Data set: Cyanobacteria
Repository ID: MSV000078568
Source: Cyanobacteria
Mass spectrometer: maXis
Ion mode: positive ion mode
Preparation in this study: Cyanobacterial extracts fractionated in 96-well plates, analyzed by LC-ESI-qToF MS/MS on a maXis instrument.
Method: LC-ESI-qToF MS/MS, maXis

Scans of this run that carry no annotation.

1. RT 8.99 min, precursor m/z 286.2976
284.295 = 1.000, 102.098 = 0.075, 233.924 = 0.075, 283.291 = 0.072, 222.124 = 0.063, 273.275 = 0.063, 220.935 = 0.062, 240.913 = 0.059,
143.083 = 0.058, 165.070 = 0.056

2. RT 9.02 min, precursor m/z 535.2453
447.220 = 1.000, 507.273 = 0.457, 435.255 = 0.349, 506.239 = 0.341, 448.214 = 0.263, 509.285 = 0.263, 436.254 = 0.248, 119.082 = 0.229,
148.980 = 0.213, 249.109 = 0.209

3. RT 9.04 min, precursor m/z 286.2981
284.295 = 1.000, 268.301 = 0.054, 220.939 = 0.049, 157.104 = 0.039, 131.050 = 0.039, 143.043 = 0.039, 133.053 = 0.037, 231.169 = 0.037,
149.163 = 0.036, 127.145 = 0.035

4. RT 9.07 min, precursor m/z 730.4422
279.193 = 1.000, 474.273 = 0.194, 280.196 = 0.192, 387.234 = 0.147, 267.220 = 0.098, 366.259 = 0.093, 388.242 = 0.085, 249.096 = 0.075,
226.952 = 0.074, 184.077 = 0.070

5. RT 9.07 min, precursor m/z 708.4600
365.259 = 1.000, 452.292 = 0.258, 366.266 = 0.250, 705.469 = 0.154, 226.946 = 0.143, 453.290 = 0.132, 367.266 = 0.122, 199.128 = 0.095,
227.123 = 0.091, 705.534 = 0.088

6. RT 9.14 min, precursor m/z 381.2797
338.745 = 1.000, 144.994 = 0.820, 249.215 = 0.803, 154.048 = 0.787, 313.196 = 0.771, 147.952 = 0.754, 210.113 = 0.754, 327.032 = 0.737,
379.229 = 0.721, 127.035 = 0.705

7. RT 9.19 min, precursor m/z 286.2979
284.296 = 1.000, 268.298 = 0.536, 261.113 = 0.417, 284.334 = 0.375, 156.110 = 0.298, 180.073 = 0.256, 239.814 = 0.250, 159.118 = 0.238,
280.301 = 0.226, 220.931 = 0.220

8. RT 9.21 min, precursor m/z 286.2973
284.294 = 1.000, 220.935 = 0.843, 205.206 = 0.390, 217.135 = 0.370, 240.237 = 0.363, 284.338 = 0.363, 279.010 = 0.336, 176.219 = 0.308,
187.778 = 0.308, 231.188 = 0.301

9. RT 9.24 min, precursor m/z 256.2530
173.865 = 1.000, 194.164 = 0.800, 219.177 = 0.800, 219.900 = 0.800, 167.091 = 0.767, 205.121 = 0.767, 225.035 = 0.751, 235.962 = 0.751,
133.985 = 0.734, 209.139 = 0.734

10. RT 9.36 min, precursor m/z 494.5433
288.920 = 1.000, 226.951 = 0.651, 166.957 = 0.326, 289.949 = 0.320, 356.910 = 0.320, 470.754 = 0.314, 158.964 = 0.308, 167.179 = 0.308,
240.268 = 0.308, 92.125 = 0.302

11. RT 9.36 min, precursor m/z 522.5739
270.315 = 1.000, 520.596 = 0.640, 135.050 = 0.430, 356.130 = 0.430, 270.925 = 0.412, 184.885 = 0.386, 241.117 = 0.377, 385.175 = 0.377,
320.857 = 0.360, 404.903 = 0.360

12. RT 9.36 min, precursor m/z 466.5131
337.282 = 1.000, 134.024 = 0.840, 242.284 = 0.840, 243.283 = 0.786, 270.323 = 0.786, 451.397 = 0.786, 264.922 = 0.750, 198.125 = 0.732,
226.950 = 0.715, 382.259 = 0.715

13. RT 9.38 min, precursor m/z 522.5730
520.580 = 1.000, 364.262 = 0.925, 133.097 = 0.881, 485.808 = 0.836, 184.890 = 0.776, 235.135 = 0.761, 503.280 = 0.761, 479.312 = 0.701,
205.937 = 0.687, 335.202 = 0.687

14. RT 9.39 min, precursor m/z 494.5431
288.925 = 1.000, 362.923 = 0.715, 424.833 = 0.474, 424.710 = 0.414, 290.927 = 0.396, 310.915 = 0.379, 430.909 = 0.379, 226.954 = 0.371,
221.112 = 0.353, 271.320 = 0.353

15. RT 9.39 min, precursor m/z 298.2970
256.265 = 1.000, 257.266 = 0.191, 238.256 = 0.079, 258.264 = 0.058, 259.284 = 0.056, 214.914 = 0.054, 201.105 = 0.052, 272.031 = 0.048

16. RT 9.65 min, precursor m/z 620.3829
226.958 = 1.000, 618.421 = 0.915, 617.927 = 0.737, 617.446 = 0.644, 335.285 = 0.525, 372.186 = 0.475, 255.907 = 0.424, 164.097 = 0.415,
308.152 = 0.390, 358.266 = 0.390

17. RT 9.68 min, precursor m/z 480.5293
478.545 = 1.000, 405.908 = 0.885, 242.289 = 0.857, 283.154 = 0.814, 432.715 = 0.800, 147.116 = 0.700, 430.706 = 0.700, 409.315 = 0.686,
385.280 = 0.671, 398.978 = 0.657

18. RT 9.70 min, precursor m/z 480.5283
471.306 = 1.000, 205.052 = 0.906, 419.430 = 0.906, 223.128 = 0.765, 256.300 = 0.765, 478.583 = 0.750, 346.199 = 0.734, 423.123 = 0.734,
197.133 = 0.719, 445.370 = 0.719

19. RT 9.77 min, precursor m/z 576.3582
279.096 = 1.000, 226.950 = 0.889, 297.110 = 0.805, 574.413 = 0.468, 281.098 = 0.453, 573.908 = 0.400, 442.873 = 0.395, 375.930 = 0.279,
132.987 = 0.268, 257.853 = 0.268

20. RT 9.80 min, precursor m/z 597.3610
178.047 = 1.000, 226.951 = 0.675, 362.923 = 0.279, 158.969 = 0.258, 343.704 = 0.258, 254.147 = 0.246, 174.943 = 0.242, 189.084 = 0.242,
179.047 = 0.229, 529.841 = 0.225

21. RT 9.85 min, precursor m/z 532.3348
226.949 = 1.000, 530.398 = 0.880, 521.869 = 0.859, 384.921 = 0.609, 529.837 = 0.587, 318.953 = 0.565, 395.222 = 0.565, 249.140 = 0.533,
529.881 = 0.533, 221.131 = 0.522

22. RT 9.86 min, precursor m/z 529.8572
527.390 = 1.000, 465.207 = 0.705, 329.247 = 0.663, 226.951 = 0.589, 301.205 = 0.537, 522.372 = 0.537, 485.764 = 0.505, 528.343 = 0.505,
379.927 = 0.484, 521.866 = 0.474

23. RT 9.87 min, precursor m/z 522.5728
270.315 = 1.000, 489.302 = 0.936, 485.396 = 0.564, 299.054 = 0.482, 388.850 = 0.473, 498.808 = 0.473, 452.823 = 0.436, 293.038 = 0.427,
305.284 = 0.418, 152.054 = 0.409

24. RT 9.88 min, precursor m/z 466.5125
329.243 = 1.000, 107.087 = 0.459, 153.020 = 0.407, 220.086 = 0.385, 187.007 = 0.378, 464.310 = 0.356, 112.118 = 0.348, 207.001 = 0.348,
464.248 = 0.348, 242.284 = 0.326

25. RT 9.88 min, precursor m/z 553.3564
551.335 = 1.000, 542.904 = 0.549, 282.331 = 0.541, 551.383 = 0.508, 453.510 = 0.426, 262.253 = 0.418, 423.132 = 0.418, 216.923 = 0.401,
508.526 = 0.401, 548.506 = 0.401

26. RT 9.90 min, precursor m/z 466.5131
232.193 = 1.000, 211.130 = 0.980, 300.946 = 0.961, 329.240 = 0.902, 424.156 = 0.823, 330.247 = 0.725, 464.210 = 0.725, 353.267 = 0.706,
385.179 = 0.706, 463.299 = 0.647

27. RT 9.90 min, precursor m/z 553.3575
551.343 = 1.000, 550.625 = 0.707, 210.113 = 0.658, 540.454 = 0.646, 546.899 = 0.610, 521.015 = 0.597, 460.893 = 0.573, 440.893 = 0.537,
510.283 = 0.524, 512.109 = 0.524

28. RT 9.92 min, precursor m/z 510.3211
508.582 = 1.000, 374.883 = 0.130, 499.856 = 0.114, 226.950 = 0.101, 453.772 = 0.093, 262.917 = 0.088, 381.722 = 0.085, 508.333 = 0.079,
309.989 = 0.072, 326.672 = 0.071

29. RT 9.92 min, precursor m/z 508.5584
226.951 = 1.000, 305.305 = 0.709, 373.712 = 0.663, 210.116 = 0.605, 284.344 = 0.605, 417.404 = 0.570, 236.241 = 0.558, 258.269 = 0.558,
505.346 = 0.558, 493.567 = 0.546

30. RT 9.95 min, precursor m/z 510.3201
508.579 = 1.000, 306.890 = 0.120, 492.539 = 0.086, 410.496 = 0.083, 256.308 = 0.079, 499.356 = 0.079, 508.321 = 0.079, 320.785 = 0.076,
493.288 = 0.075, 485.263 = 0.072

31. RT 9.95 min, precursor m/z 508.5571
506.563 = 1.000, 151.040 = 0.800, 237.076 = 0.725, 115.089 = 0.662, 472.750 = 0.662, 373.707 = 0.650, 437.246 = 0.650, 306.887 = 0.625,
506.606 = 0.613, 443.294 = 0.600

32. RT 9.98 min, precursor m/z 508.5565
270.319 = 1.000, 371.167 = 0.975, 430.198 = 0.750, 242.280 = 0.637, 447.342 = 0.625, 306.893 = 0.600, 232.123 = 0.575, 358.926 = 0.562,
212.874 = 0.550, 373.158 = 0.550

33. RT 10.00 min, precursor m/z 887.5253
591.263 = 1.000, 609.270 = 0.563, 592.264 = 0.492, 226.952 = 0.429, 531.238 = 0.415, 549.246 = 0.389, 883.654 = 0.381, 559.228 = 0.301,
494.570 = 0.284, 884.655 = 0.247

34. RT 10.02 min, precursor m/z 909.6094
226.954 = 1.000, 906.664 = 0.460, 907.668 = 0.384, 634.871 = 0.336, 702.855 = 0.193, 430.909 = 0.172, 486.826 = 0.169, 537.238 = 0.167,
838.857 = 0.164, 665.671 = 0.161

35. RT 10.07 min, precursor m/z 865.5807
591.259 = 1.000, 226.951 = 0.901, 830.536 = 0.667, 140.130 = 0.642, 298.104 = 0.580, 301.166 = 0.568, 388.844 = 0.568, 611.462 = 0.568,
592.295 = 0.555, 611.044 = 0.543

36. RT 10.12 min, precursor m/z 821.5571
494.564 = 1.000, 226.946 = 0.602, 495.570 = 0.574, 214.133 = 0.546, 158.975 = 0.537, 359.752 = 0.500, 561.190 = 0.481, 135.116 = 0.472,
605.337 = 0.435, 200.157 = 0.426

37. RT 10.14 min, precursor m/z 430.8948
226.951 = 1.000, 158.963 = 0.130, 320.861 = 0.117, 429.314 = 0.075, 228.956 = 0.073, 297.994 = 0.073, 259.149 = 0.072, 428.441 = 0.070,
184.895 = 0.067, 429.393 = 0.067

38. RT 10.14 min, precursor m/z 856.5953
854.640 = 1.000, 226.953 = 0.589, 613.642 = 0.259, 799.939 = 0.230, 387.004 = 0.211, 189.111 = 0.196, 294.948 = 0.196, 228.000 = 0.189,
614.626 = 0.189, 495.567 = 0.178

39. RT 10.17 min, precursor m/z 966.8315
494.567 = 1.000, 495.567 = 0.379, 495.299 = 0.186, 496.572 = 0.096, 496.302 = 0.055, 497.581 = 0.026, 226.949 = 0.021, 497.315 = 0.019,
494.511 = 0.018, 362.929 = 0.017

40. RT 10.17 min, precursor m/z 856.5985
854.635 = 1.000, 226.950 = 0.300, 612.641 = 0.203, 719.861 = 0.176, 496.296 = 0.173, 362.920 = 0.171, 334.706 = 0.156, 602.837 = 0.153,
853.619 = 0.149, 384.180 = 0.126

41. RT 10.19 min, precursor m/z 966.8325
494.566 = 1.000, 495.568 = 0.390, 495.298 = 0.128, 496.571 = 0.078, 496.303 = 0.038, 498.896 = 0.018, 226.953 = 0.015, 536.320 = 0.014,
494.424 = 0.013, 624.850 = 0.012

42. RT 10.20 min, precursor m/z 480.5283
413.266 = 1.000, 462.761 = 0.766, 254.143 = 0.734, 477.248 = 0.672, 415.280 = 0.640, 436.262 = 0.609, 463.275 = 0.609, 228.270 = 0.594,
303.842 = 0.578, 477.348 = 0.578

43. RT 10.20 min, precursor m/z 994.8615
522.596 = 1.000, 523.599 = 0.412, 226.956 = 0.156, 524.595 = 0.104, 790.768 = 0.073, 566.885 = 0.069, 495.337 = 0.067, 158.964 = 0.065,
242.926 = 0.063, 320.868 = 0.059

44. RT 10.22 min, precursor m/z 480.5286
259.149 = 1.000, 254.283 = 0.963, 371.171 = 0.944, 223.113 = 0.907, 478.427 = 0.907, 427.507 = 0.815, 298.304 = 0.777, 392.339 = 0.741,
419.851 = 0.722, 229.267 = 0.648

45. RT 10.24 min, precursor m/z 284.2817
268.292 = 1.000, 209.156 = 0.755, 223.169 = 0.600, 282.282 = 0.600, 98.098 = 0.578, 243.136 = 0.556, 162.832 = 0.544, 215.889 = 0.544,
117.910 = 0.533, 192.108 = 0.533

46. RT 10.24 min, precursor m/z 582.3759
184.887 = 1.000, 226.948 = 0.917, 580.819 = 0.907, 351.287 = 0.565, 580.450 = 0.546, 349.279 = 0.537, 548.355 = 0.500, 579.528 = 0.500,
580.536 = 0.500, 254.283 = 0.491

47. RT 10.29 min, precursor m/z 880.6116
226.952 = 1.000, 494.567 = 0.827, 243.012 = 0.546, 650.776 = 0.504, 510.305 = 0.471, 436.408 = 0.446, 638.658 = 0.438, 362.931 = 0.430,
136.054 = 0.397, 337.860 = 0.380

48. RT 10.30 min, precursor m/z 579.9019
214.157 = 1.000, 226.957 = 0.984, 257.113 = 0.841, 343.233 = 0.793, 576.893 = 0.793, 577.397 = 0.762, 562.597 = 0.746, 240.898 = 0.730,
299.994 = 0.730, 374.887 = 0.698

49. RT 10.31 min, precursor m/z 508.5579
306.893 = 1.000, 371.159 = 0.752, 439.150 = 0.571, 413.291 = 0.562, 158.965 = 0.543, 207.178 = 0.543, 506.548 = 0.543, 490.473 = 0.514,
124.080 = 0.495, 144.080 = 0.495

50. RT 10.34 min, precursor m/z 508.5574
226.945 = 1.000, 506.549 = 0.765, 502.484 = 0.654, 306.898 = 0.642, 375.873 = 0.593, 253.883 = 0.580, 484.168 = 0.568, 284.327 = 0.543,
471.790 = 0.543, 375.144 = 0.531

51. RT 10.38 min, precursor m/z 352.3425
314.193 = 1.000, 350.193 = 0.740, 100.080 = 0.413, 286.808 = 0.320, 219.174 = 0.300, 286.859 = 0.300, 162.911 = 0.280, 350.008 = 0.280,
180.064 = 0.267, 158.970 = 0.260

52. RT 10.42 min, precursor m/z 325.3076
284.296 = 1.000, 285.297 = 0.486, 90.982 = 0.118, 243.853 = 0.113, 286.307 = 0.113, 188.985 = 0.109, 291.180 = 0.109, 205.097 = 0.100,
266.283 = 0.093, 283.274 = 0.091

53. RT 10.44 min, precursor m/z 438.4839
436.296 = 1.000, 371.166 = 0.887, 286.304 = 0.650, 410.317 = 0.650, 262.137 = 0.587, 214.255 = 0.562, 357.818 = 0.525, 253.874 = 0.512,
349.238 = 0.512, 254.877 = 0.500

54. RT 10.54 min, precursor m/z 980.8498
494.564 = 1.000, 495.570 = 0.358, 226.949 = 0.187, 430.914 = 0.078, 660.661 = 0.072, 491.006 = 0.066, 416.867 = 0.062, 158.965 = 0.060,
508.597 = 0.057, 214.972 = 0.056

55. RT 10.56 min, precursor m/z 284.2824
259.985 = 1.000, 218.918 = 0.936, 100.957 = 0.857, 266.290 = 0.857, 261.901 = 0.825, 192.108 = 0.698, 113.053 = 0.682, 215.901 = 0.682,
196.218 = 0.666, 165.799 = 0.635

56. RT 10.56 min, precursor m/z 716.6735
158.965 = 1.000, 226.955 = 0.872, 714.630 = 0.756, 566.908 = 0.352, 148.070 = 0.333, 442.867 = 0.321, 697.777 = 0.321, 629.556 = 0.314,
194.141 = 0.301, 243.936 = 0.301

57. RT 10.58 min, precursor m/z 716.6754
714.638 = 1.000, 714.676 = 0.509, 226.951 = 0.456, 510.425 = 0.316, 510.969 = 0.310, 584.874 = 0.304, 238.912 = 0.298, 647.579 = 0.281,
442.880 = 0.275, 583.892 = 0.275

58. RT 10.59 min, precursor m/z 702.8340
430.913 = 1.000, 226.950 = 0.622, 158.965 = 0.316, 498.902 = 0.238, 566.893 = 0.238, 362.928 = 0.220, 494.556 = 0.128, 365.260 = 0.116,
366.193 = 0.114, 294.872 = 0.110

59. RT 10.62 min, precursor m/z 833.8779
494.564 = 1.000, 495.566 = 0.489, 226.953 = 0.200, 496.570 = 0.181, 702.856 = 0.079, 158.965 = 0.070, 430.916 = 0.060, 566.887 = 0.060,
770.841 = 0.059, 498.894 = 0.046

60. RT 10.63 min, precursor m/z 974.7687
226.949 = 1.000, 438.501 = 0.299, 362.926 = 0.243, 702.854 = 0.178, 498.899 = 0.170, 838.836 = 0.149, 865.629 = 0.127, 430.914 = 0.125,
817.815 = 0.116, 634.880 = 0.112

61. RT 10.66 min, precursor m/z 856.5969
854.631 = 1.000, 640.659 = 0.141, 612.639 = 0.129, 441.290 = 0.102, 226.949 = 0.099, 438.503 = 0.094, 242.999 = 0.077, 362.927 = 0.077,
494.570 = 0.077, 522.600 = 0.072

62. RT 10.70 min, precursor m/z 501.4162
226.952 = 1.000, 362.925 = 0.235, 320.863 = 0.232, 388.858 = 0.196, 158.963 = 0.162, 227.957 = 0.124, 184.887 = 0.087, 499.355 = 0.081,
499.509 = 0.079, 498.579 = 0.075

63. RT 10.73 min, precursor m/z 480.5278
441.300 = 1.000, 478.275 = 0.254, 216.923 = 0.193, 285.819 = 0.193, 234.068 = 0.169, 158.963 = 0.163, 372.175 = 0.163, 415.787 = 0.163,
478.778 = 0.163, 252.892 = 0.159

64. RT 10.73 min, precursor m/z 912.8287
494.567 = 1.000, 495.571 = 0.514, 908.689 = 0.295, 909.662 = 0.201, 226.952 = 0.184, 362.926 = 0.145, 228.955 = 0.127, 430.912 = 0.119,
909.540 = 0.119, 216.971 = 0.114

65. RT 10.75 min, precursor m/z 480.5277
441.292 = 1.000, 226.951 = 0.637, 417.132 = 0.394, 348.808 = 0.387, 457.817 = 0.375, 351.295 = 0.369, 445.296 = 0.362, 478.325 = 0.337,
400.909 = 0.300, 272.320 = 0.294

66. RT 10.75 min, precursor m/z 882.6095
880.653 = 1.000, 591.258 = 0.537, 226.952 = 0.242, 609.273 = 0.187, 559.237 = 0.155, 494.571 = 0.153, 531.233 = 0.144, 879.012 = 0.142,
608.256 = 0.138, 638.660 = 0.134

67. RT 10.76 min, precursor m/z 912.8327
494.566 = 1.000, 495.570 = 0.467, 226.954 = 0.387, 496.571 = 0.258, 909.669 = 0.245, 908.662 = 0.233, 910.680 = 0.177, 909.541 = 0.171,
714.628 = 0.152, 430.914 = 0.114

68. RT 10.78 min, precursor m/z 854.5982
226.949 = 1.000, 430.918 = 0.903, 851.600 = 0.781, 438.494 = 0.746, 494.564 = 0.746, 158.964 = 0.693, 439.501 = 0.640, 242.925 = 0.623,
612.648 = 0.553, 613.652 = 0.517

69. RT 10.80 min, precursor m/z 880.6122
226.950 = 1.000, 494.563 = 0.891, 638.659 = 0.724, 878.627 = 0.517, 216.968 = 0.443, 214.976 = 0.414, 495.564 = 0.394, 876.623 = 0.389,
420.890 = 0.281, 387.360 = 0.261

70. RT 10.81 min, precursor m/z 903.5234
226.954 = 1.000, 625.256 = 0.327, 362.926 = 0.316, 634.868 = 0.219, 538.247 = 0.157, 158.965 = 0.150, 565.246 = 0.148, 146.067 = 0.139,
682.474 = 0.139, 522.591 = 0.137

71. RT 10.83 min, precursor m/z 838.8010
226.951 = 1.000, 566.884 = 0.494, 158.962 = 0.334, 430.917 = 0.255, 702.864 = 0.228, 634.880 = 0.198, 362.925 = 0.185, 495.583 = 0.125,
468.373 = 0.115, 620.516 = 0.113

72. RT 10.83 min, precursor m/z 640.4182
301.170 = 1.000, 151.113 = 0.885, 513.395 = 0.885, 336.927 = 0.744, 608.101 = 0.705, 606.900 = 0.667, 283.264 = 0.654, 638.689 = 0.654,
226.954 = 0.628, 160.971 = 0.590

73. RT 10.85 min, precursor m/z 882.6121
880.651 = 1.000, 226.953 = 0.311, 494.560 = 0.270, 639.663 = 0.244, 638.658 = 0.242, 591.259 = 0.184, 136.052 = 0.154, 523.595 = 0.129,
559.240 = 0.113, 609.277 = 0.111

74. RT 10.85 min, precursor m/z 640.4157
158.968 = 1.000, 311.304 = 0.575, 637.374 = 0.551, 214.152 = 0.457, 330.236 = 0.449, 226.952 = 0.425, 489.816 = 0.425, 637.957 = 0.425,
494.580 = 0.386, 636.411 = 0.386

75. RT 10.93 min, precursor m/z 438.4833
371.165 = 1.000, 372.167 = 0.759, 301.178 = 0.687, 199.120 = 0.509, 211.063 = 0.509, 158.048 = 0.491, 135.007 = 0.473, 242.285 = 0.429,
202.971 = 0.420, 327.226 = 0.411

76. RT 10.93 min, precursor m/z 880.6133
226.951 = 1.000, 472.899 = 0.463, 136.047 = 0.364, 639.657 = 0.364, 638.659 = 0.325, 878.639 = 0.307, 660.825 = 0.243, 494.566 = 0.238,
137.082 = 0.234, 430.140 = 0.234

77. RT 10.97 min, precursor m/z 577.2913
226.952 = 1.000, 535.268 = 0.754, 574.491 = 0.360, 238.909 = 0.332, 536.271 = 0.318, 435.251 = 0.308, 573.398 = 0.299, 551.324 = 0.289,
186.126 = 0.256, 436.260 = 0.246

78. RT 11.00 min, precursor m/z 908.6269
226.951 = 1.000, 906.661 = 0.991, 904.565 = 0.629, 905.564 = 0.544, 494.564 = 0.542, 158.963 = 0.515, 702.862 = 0.422, 770.852 = 0.411,
362.927 = 0.405, 566.887 = 0.347

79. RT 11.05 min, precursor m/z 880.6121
226.952 = 1.000, 639.665 = 0.432, 877.635 = 0.378, 158.960 = 0.374, 638.658 = 0.369, 362.926 = 0.310, 465.867 = 0.282, 589.259 = 0.252,
424.169 = 0.238, 188.108 = 0.233

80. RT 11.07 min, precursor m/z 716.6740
714.634 = 1.000, 226.952 = 0.570, 447.900 = 0.304, 494.562 = 0.285, 362.928 = 0.249, 430.912 = 0.243, 431.945 = 0.201, 498.906 = 0.197,
514.877 = 0.194, 615.342 = 0.175

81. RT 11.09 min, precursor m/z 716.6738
714.637 = 1.000, 226.949 = 0.540, 158.964 = 0.313, 447.903 = 0.262, 362.919 = 0.219, 430.914 = 0.208, 713.431 = 0.197, 713.667 = 0.178,
259.007 = 0.168, 320.881 = 0.157

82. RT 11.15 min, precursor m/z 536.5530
284.293 = 1.000, 336.927 = 0.528, 493.563 = 0.479, 300.328 = 0.430, 324.364 = 0.408, 533.555 = 0.401, 214.215 = 0.387, 533.866 = 0.366,
420.785 = 0.338, 268.963 = 0.331

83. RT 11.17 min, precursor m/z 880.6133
638.657 = 1.000, 472.892 = 0.656, 226.950 = 0.639, 216.993 = 0.623, 494.561 = 0.598, 216.962 = 0.574, 214.969 = 0.549, 226.994 = 0.484,
430.915 = 0.484, 306.783 = 0.476

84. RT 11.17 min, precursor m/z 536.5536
284.294 = 1.000, 533.828 = 0.560, 241.147 = 0.517, 400.831 = 0.415, 158.965 = 0.390, 533.318 = 0.390, 534.371 = 0.390, 174.056 = 0.381,
533.369 = 0.381, 178.176 = 0.373

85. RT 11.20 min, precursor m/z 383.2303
342.220 = 1.000, 344.219 = 0.373, 315.214 = 0.132, 317.209 = 0.129, 343.224 = 0.129, 345.223 = 0.098, 231.119 = 0.079, 203.084 = 0.071,
261.139 = 0.067, 132.984 = 0.061

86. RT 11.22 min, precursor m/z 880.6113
638.657 = 1.000, 226.949 = 0.887, 494.575 = 0.540, 216.966 = 0.534, 214.968 = 0.513, 158.964 = 0.493, 640.657 = 0.493, 336.924 = 0.487,
320.853 = 0.460, 639.654 = 0.420

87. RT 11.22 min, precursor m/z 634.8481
226.952 = 1.000, 362.924 = 0.474, 158.964 = 0.373, 430.914 = 0.288, 498.909 = 0.216, 463.778 = 0.103, 619.374 = 0.101, 482.532 = 0.099,
191.105 = 0.097, 301.171 = 0.093

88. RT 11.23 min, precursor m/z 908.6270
226.950 = 1.000, 906.660 = 0.637, 537.223 = 0.449, 631.248 = 0.428, 904.563 = 0.393, 430.922 = 0.359, 494.565 = 0.300, 362.926 = 0.279,
555.231 = 0.270, 702.864 = 0.231

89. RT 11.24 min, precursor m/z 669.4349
430.914 = 1.000, 226.949 = 0.985, 362.925 = 0.587, 158.961 = 0.514, 283.263 = 0.424, 498.902 = 0.384, 530.849 = 0.326, 666.451 = 0.297,
667.023 = 0.286, 667.486 = 0.265

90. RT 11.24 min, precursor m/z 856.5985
854.637 = 1.000, 612.638 = 0.131, 227.945 = 0.081, 294.934 = 0.079, 854.769 = 0.072, 613.640 = 0.069, 640.677 = 0.067, 437.191 = 0.064,
853.587 = 0.063, 614.651 = 0.061

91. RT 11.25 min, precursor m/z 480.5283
478.518 = 1.000, 441.285 = 0.610, 256.302 = 0.558, 184.976 = 0.526, 442.298 = 0.526, 154.961 = 0.516, 411.229 = 0.505, 434.388 = 0.505,
435.235 = 0.505, 378.400 = 0.495

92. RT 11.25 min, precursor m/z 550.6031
497.279 = 1.000, 498.281 = 0.195, 441.216 = 0.133, 475.298 = 0.100, 548.465 = 0.100, 548.327 = 0.089, 481.266 = 0.082, 363.170 = 0.072,
226.947 = 0.066, 192.895 = 0.062

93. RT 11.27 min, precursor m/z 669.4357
226.952 = 1.000, 158.965 = 0.589, 430.909 = 0.428, 661.412 = 0.314, 498.893 = 0.253, 556.630 = 0.240, 665.688 = 0.236, 296.289 = 0.223,
359.261 = 0.223, 667.398 = 0.223

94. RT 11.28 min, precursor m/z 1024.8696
494.565 = 1.000, 495.569 = 0.339, 362.927 = 0.125, 226.951 = 0.113, 496.574 = 0.105, 430.919 = 0.089, 495.123 = 0.083, 241.039 = 0.077,
956.869 = 0.075, 955.657 = 0.069

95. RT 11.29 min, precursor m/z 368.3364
282.315 = 1.000, 326.341 = 0.539, 283.317 = 0.261, 327.343 = 0.254, 308.331 = 0.168, 328.348 = 0.117, 144.104 = 0.107, 301.171 = 0.105,
326.935 = 0.094, 213.051 = 0.080

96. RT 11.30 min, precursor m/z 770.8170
226.953 = 1.000, 498.902 = 0.854, 566.886 = 0.419, 634.865 = 0.410, 158.967 = 0.289, 362.925 = 0.285, 430.915 = 0.192, 294.934 = 0.181,
766.710 = 0.153, 567.888 = 0.137

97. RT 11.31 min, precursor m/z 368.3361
282.316 = 1.000, 326.343 = 0.463, 327.344 = 0.268, 283.319 = 0.156, 308.330 = 0.124, 252.871 = 0.079, 301.173 = 0.067, 201.104 = 0.049,
327.028 = 0.044, 324.349 = 0.043

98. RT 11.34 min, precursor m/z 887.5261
591.258 = 1.000, 883.653 = 0.813, 609.271 = 0.412, 592.263 = 0.364, 608.254 = 0.301, 531.236 = 0.264, 885.662 = 0.235, 559.231 = 0.218,
158.966 = 0.210, 362.923 = 0.209

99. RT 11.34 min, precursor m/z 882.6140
880.645 = 1.000, 214.969 = 0.144, 609.273 = 0.123, 591.263 = 0.116, 559.232 = 0.104, 226.952 = 0.103, 638.654 = 0.084, 531.235 = 0.082,
592.260 = 0.079, 639.653 = 0.074

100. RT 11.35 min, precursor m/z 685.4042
683.437 = 1.000, 158.964 = 0.561, 522.586 = 0.500, 362.937 = 0.457, 226.952 = 0.420, 624.866 = 0.315, 313.192 = 0.309, 496.205 = 0.302,
157.084 = 0.290, 479.127 = 0.290
